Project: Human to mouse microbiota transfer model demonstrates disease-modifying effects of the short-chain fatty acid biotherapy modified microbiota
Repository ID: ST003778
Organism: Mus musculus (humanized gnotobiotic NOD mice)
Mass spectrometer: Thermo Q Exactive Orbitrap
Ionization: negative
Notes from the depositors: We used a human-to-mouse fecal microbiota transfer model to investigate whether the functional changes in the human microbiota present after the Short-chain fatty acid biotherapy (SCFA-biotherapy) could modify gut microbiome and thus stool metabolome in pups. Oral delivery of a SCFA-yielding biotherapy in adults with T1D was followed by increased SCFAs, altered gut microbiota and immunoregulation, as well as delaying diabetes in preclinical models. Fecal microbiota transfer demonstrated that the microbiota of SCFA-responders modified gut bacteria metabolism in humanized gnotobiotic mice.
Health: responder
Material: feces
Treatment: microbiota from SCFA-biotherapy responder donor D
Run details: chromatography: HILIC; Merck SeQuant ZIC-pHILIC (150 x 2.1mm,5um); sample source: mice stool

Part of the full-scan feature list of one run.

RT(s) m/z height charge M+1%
32 106.0409 1.3e6 1 6
97 106.0409 1.3e6 - -
122 132.0565 3.8e5 - -
122 109.0405 3.5e5 - -
153 106.0409 1.4e6 - -
174 106.0409 2.6e6 1 5
174 109.0405 4.9e5 - -
174 107.0361 3.8e5 - -
176 487.3049 9.0e5 1 32
184 616.4606 2.6e6 - -
184 740.5174 7.2e5 1 39
184 866.5028 5.6e5 - -
184 486.2562 4.1e5 - -
184 451.8440 3.6e5 - -
185 738.5066 2.0e6 - -
185 588.4680 1.2e6 - -
185 714.5070 1.0e6 - -
185 633.5075 4.8e5 - -
185 776.5128 4.7e5 - -
186 326.7265 5.9e5 - -
186 603.4472 5.8e5 - -
186 468.3236 4.5e5 - -
186 538.4472 2.1e6 - -
186 481.3331 1.5e6 - -
186 865.4983 1.4e6 - -
186 533.4561 1.2e6 - -
186 631.4934 6.3e5 - -
186 454.3636 5.3e5 - -
186 509.7501 5.2e5 - -
186 824.5134 4.8e5 - -
186 199.1701 3.5e5 - -
187 495.3480 2.0e6 1 35
187 739.5058 1.3e6 - -
187 106.0408 1.1e6 - -
187 277.7188 6.3e5 - -
187 462.2543 5.8e5 - -
187 579.3279 4.8e5 - -
187 468.3033 4.1e5 - -
188 595.4910 1.4e6 - -
188 589.4412 9.1e5 - -
189 573.4518 2.2e6 - -
189 555.4400 1.1e6 - -
189 539.3002 1.1e6 - -
189 551.4666 1.1e6 - -
189 653.4562 8.3e5 - -
189 473.2806 7.8e5 - -
189 549.2841 6.5e5 - -
189 311.2226 6.2e5 - -
190 574.4519 2.3e6 - -
190 551.3343 2.1e6 - -
190 505.3345 1.4e6 - -
190 511.3426 1.3e6 - -
190 539.4503 9.1e5 - -
191 625.4782 2.1e6 - -
191 547.3033 1.5e6 - -
191 527.3035 1.2e6 - -
191 607.4588 1.1e6 - -
191 489.2753 9.9e5 - -
191 509.2503 9.6e5 - -
191 533.2888 9.5e5 - -
191 381.3369 9.4e5 - -
191 610.4776 8.2e5 - -
192 467.3091 2.8e6 - -
192 524.3083 1.2e6 - -
192 278.7263 1.1e6 - -
192 525.2822 8.9e5 - -
193 591.4620 2.9e6 - -
193 505.2986 2.1e6 - -
193 508.2789 1.5e6 - -
193 497.2904 1.1e6 - -
194 286.2221 2.4e6 - -
194 525.3225 1.4e6 - -
195 484.3172 2.6e6 - -
195 479.2821 2.5e6 - -
195 415.3576 2.3e6 - -
195 429.3729 2.1e6 - -
196 566.3516 3.1e6 - -
196 308.2675 2.8e6 - -
196 339.1997 1.8e6 - -
196 551.2977 1.7e6 - -
196 431.3160 1.6e6 - -
196 281.2902 2.9e6 - -
196 510.2911 2.9e6 - -
197 445.3664 1.7e6 - -
198 382.1553 3.2e6 - -
201 325.1838 3.1e6 - -
201 338.3142 2.5e6 - -
204 92.0652 3.0e6 - -
214 639.4937 3.2e6 - -
214 327.2481 2.5e6 - -
216 225.1856 3.2e6 - -
219 524.2981 3.3e6 - -
219 327.2529 2.9e6 - -
219 342.2647 2.9e6 - -
219 465.2696 2.4e6 - -
221 552.3376 2.9e6 - -
222 595.4914 2.3e6 - -
223 355.2849 2.8e6 - -
224 297.2794 2.9e6 - -
224 575.4660 2.5e6 - -
